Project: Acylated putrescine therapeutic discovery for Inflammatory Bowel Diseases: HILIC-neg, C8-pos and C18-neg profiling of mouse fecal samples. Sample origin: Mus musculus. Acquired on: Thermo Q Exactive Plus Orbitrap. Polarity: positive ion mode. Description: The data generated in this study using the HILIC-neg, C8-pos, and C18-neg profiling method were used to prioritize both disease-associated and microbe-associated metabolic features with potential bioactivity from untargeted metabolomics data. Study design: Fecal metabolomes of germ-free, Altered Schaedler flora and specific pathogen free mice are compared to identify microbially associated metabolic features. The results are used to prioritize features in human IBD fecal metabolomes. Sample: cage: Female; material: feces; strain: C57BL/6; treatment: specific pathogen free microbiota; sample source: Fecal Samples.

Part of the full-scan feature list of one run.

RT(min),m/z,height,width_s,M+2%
9.40,735.611,5.3e5,4,13
9.40,573.523,3.4e5,4,-
9.40,533.530,3.1e5,4,-
9.41,568.567,1.6e6,4,-
9.41,551.540,7.8e5,4,11
9.41,605.512,1.2e6,5,-
9.41,579.532,3.6e5,10,-
9.42,381.298,3.5e5,108,-
9.43,596.598,1.0e6,4,12
9.43,618.580,5.4e5,3,-
9.44,266.284,3.2e5,5,-
9.44,587.501,1.4e6,6,-
9.44,596.562,3.8e5,5,-
9.46,582.546,7.9e5,5,-
9.46,603.534,1.3e6,5,-
9.46,545.509,1.1e6,3,12
9.46,585.501,7.9e5,5,-
9.46,621.545,4.9e5,3,-
9.47,834.622,3.0e5,6,24
9.47,667.527,3.1e5,4,-
9.48,594.582,5.1e5,4,-
9.49,642.585,5.5e5,9,-
9.51,593.598,4.6e5,4,-
9.51,279.232,4.4e5,7,-
9.51,620.562,3.5e5,5,-
9.51,668.596,3.2e5,3,-
9.51,683.598,3.6e5,4,-
9.52,625.517,4.9e5,4,16
9.54,660.590,8.4e5,3,-
9.54,626.572,5.3e5,5,-
9.54,638.608,8.4e5,4,-
9.54,570.546,6.4e5,4,-
9.54,240.268,6.0e5,4,-
9.54,631.528,6.0e5,5,-
9.54,730.575,5.8e5,5,18
9.54,584.562,5.7e5,4,-
9.54,628.552,3.0e5,7,-
9.55,620.598,3.7e5,5,-
9.55,666.640,1.1e6,4,12
9.55,688.622,6.8e5,4,11
9.56,847.707,1.4e6,4,7
9.56,807.573,3.7e5,4,21
9.57,285.242,4.6e5,5,-
9.57,684.648,4.1e5,5,-
9.57,678.603,3.8e5,3,13
9.57,696.650,5.4e5,4,13
9.58,679.431,5.4e5,4,-
9.58,718.632,3.5e5,4,-
9.58,676.530,3.1e5,4,-
9.60,704.616,1.3e6,4,-
9.60,750.631,4.3e5,4,-
9.60,683.638,9.3e5,4,-
9.60,720.613,3.6e5,4,-
9.61,749.628,8.8e5,4,-
9.61,612.575,7.6e5,4,-
9.61,698.630,3.8e5,3,-
9.61,635.501,1.1e6,5,15
9.61,650.645,3.1e5,4,-
9.62,832.610,3.3e5,5,-
9.63,341.305,8.7e5,6,-
9.63,582.582,4.7e5,5,-
9.64,511.449,4.6e5,5,-
9.65,506.494,1.5e6,4,8
9.65,721.593,4.8e5,5,-
9.65,580.603,4.0e5,3,-
9.66,610.577,1.5e6,5,-
9.66,266.284,1.5e6,4,-
9.66,830.708,3.8e5,4,-
9.66,746.628,3.3e5,4,26
9.67,617.491,7.9e5,5,-
9.67,802.518,5.2e5,5,-
9.67,240.268,3.0e5,5,-
9.67,339.289,1.1e6,4,-
9.67,640.624,7.4e5,4,-
9.67,813.686,4.7e5,4,15
9.67,852.690,4.4e5,4,-
9.67,626.591,4.1e5,4,-
9.68,662.606,6.1e5,3,-
9.68,802.853,6.7e5,5,-
9.70,676.622,1.3e6,3,12
9.70,848.638,3.5e5,5,-
9.71,620.598,3.5e5,3,-
9.71,860.718,3.2e5,5,-
9.71,494.493,3.1e5,4,-
9.72,590.520,4.2e5,5,-
9.72,882.700,3.2e5,5,18
9.72,612.575,1.0e6,4,-
9.72,600.572,6.5e5,4,-
9.72,722.605,4.7e5,5,16
9.73,622.613,9.6e5,4,-
9.73,299.258,8.2e5,6,-
9.73,644.595,7.8e5,5,-
9.73,584.562,3.3e5,5,-
9.73,604.603,3.3e5,4,-
9.73,567.456,5.0e5,4,-
9.74,623.617,4.4e5,4,-
9.75,654.603,9.3e5,4,-
9.75,666.640,6.2e5,5,-
9.75,674.606,4.5e5,4,-
9.75,688.622,4.3e5,5,-
9.75,913.571,3.4e5,6,-
9.75,652.624,5.2e5,4,-
9.75,661.517,5.2e5,4,-
9.75,605.550,4.4e5,6,-
9.75,710.667,3.8e5,6,-
9.75,268.300,3.7e5,6,-
9.76,589.517,1.0e6,6,-
9.76,813.568,4.2e5,5,21
9.76,667.643,3.1e5,5,-
9.77,732.649,3.8e5,6,-
9.78,686.608,3.9e5,4,-
9.78,664.624,3.7e5,5,-
9.78,630.619,3.0e5,4,-
9.79,670.612,1.4e6,4,12
9.79,648.629,1.2e6,3,12
9.79,622.578,1.3e6,4,-
9.79,628.536,1.1e6,4,-
9.79,648.573,3.8e5,4,-
9.79,696.652,3.5e5,4,-
9.81,751.564,6.3e5,3,-
9.81,746.609,4.9e5,3,17
9.81,636.593,3.8e5,5,-
9.81,734.628,3.4e5,3,15
9.81,596.598,5.5e5,4,10
9.82,629.547,4.3e5,5,-
9.83,793.617,4.9e5,4,-
9.83,753.583,4.9e5,3,20
9.84,646.612,5.7e5,4,-
9.85,624.629,7.5e5,4,11
9.85,615.533,5.6e5,4,-
9.85,353.266,4.6e5,108,-
9.86,570.525,1.2e6,4,-
9.86,575.481,8.1e5,3,12
9.86,520.509,6.5e5,5,-
9.86,532.509,3.5e5,4,-
9.86,584.541,3.2e5,4,-
9.87,714.640,4.8e5,3,-
9.87,676.622,4.7e5,3,-
9.87,719.596,3.7e5,3,-
9.88,671.559,1.4e6,6,12
9.88,666.604,1.1e6,6,-
9.88,654.640,4.6e5,3,12
9.89,622.614,1.6e6,4,-
9.89,644.596,6.3e5,4,-
9.90,896.717,4.3e5,4,19
9.91,874.735,4.7e5,4,16
9.92,684.629,8.6e5,4,12
9.92,957.275,5.5e5,5,-
9.93,522.525,1.6e6,4,7
9.93,698.667,1.5e6,5,13
9.93,529.439,5.6e5,3,-
9.93,956.607,3.9e5,5,-
9.93,487.449,3.4e5,5,-
9.93,950.931,1.4e6,5,-
9.93,720.648,1.3e6,4,13
9.93,465.467,1.1e6,4,8
9.93,957.610,3.2e5,5,-
9.94,740.655,3.3e5,4,19
9.95,688.622,1.2e6,4,-
9.95,658.610,4.3e5,4,-
9.95,666.640,1.1e6,4,-
9.95,551.480,7.5e5,5,9
9.95,603.532,6.1e5,3,-
9.95,636.629,5.3e5,5,-
9.95,656.583,4.9e5,5,-
9.95,648.629,4.1e5,4,-
9.95,560.540,3.4e5,5,-
9.95,697.575,3.1e5,3,-
9.96,680.655,4.4e5,4,-
9.96,702.637,3.9e5,3,-
9.97,685.413,5.7e5,3,17
9.97,669.441,4.4e5,3,12
9.98,652.660,6.2e5,3,11
9.98,657.622,4.7e5,5,-
9.99,710.667,5.3e5,4,-
9.99,732.648,4.0e5,4,-
10.00,640.607,3.0e5,5,-
10.01,748.643,5.9e5,3,14
10.01,726.662,3.4e5,4,-
10.01,656.619,9.7e5,6,-
10.02,341.305,7.3e5,7,-
10.02,663.532,6.7e5,6,-
10.02,571.488,4.1e5,4,-
10.02,540.469,4.1e5,4,-
10.02,541.476,3.4e5,5,-
10.05,818.688,3.9e5,4,20
10.05,823.643,6.7e5,4,16
10.05,638.645,4.6e5,4,10
10.05,828.651,3.9e5,6,-
10.05,660.627,3.3e5,4,-
10.06,624.593,1.7e6,4,-
10.06,638.609,5.0e5,5,-
10.06,857.707,3.4e5,4,-
10.07,861.659,9.8e5,4,22
10.07,608.635,2.9e5,3,-
10.07,339.290,1.3e6,3,-
10.07,268.300,3.6e5,4,-
10.07,645.522,3.0e5,4,-
10.08,668.656,6.9e5,4,13
10.08,856.704,6.2e5,4,-
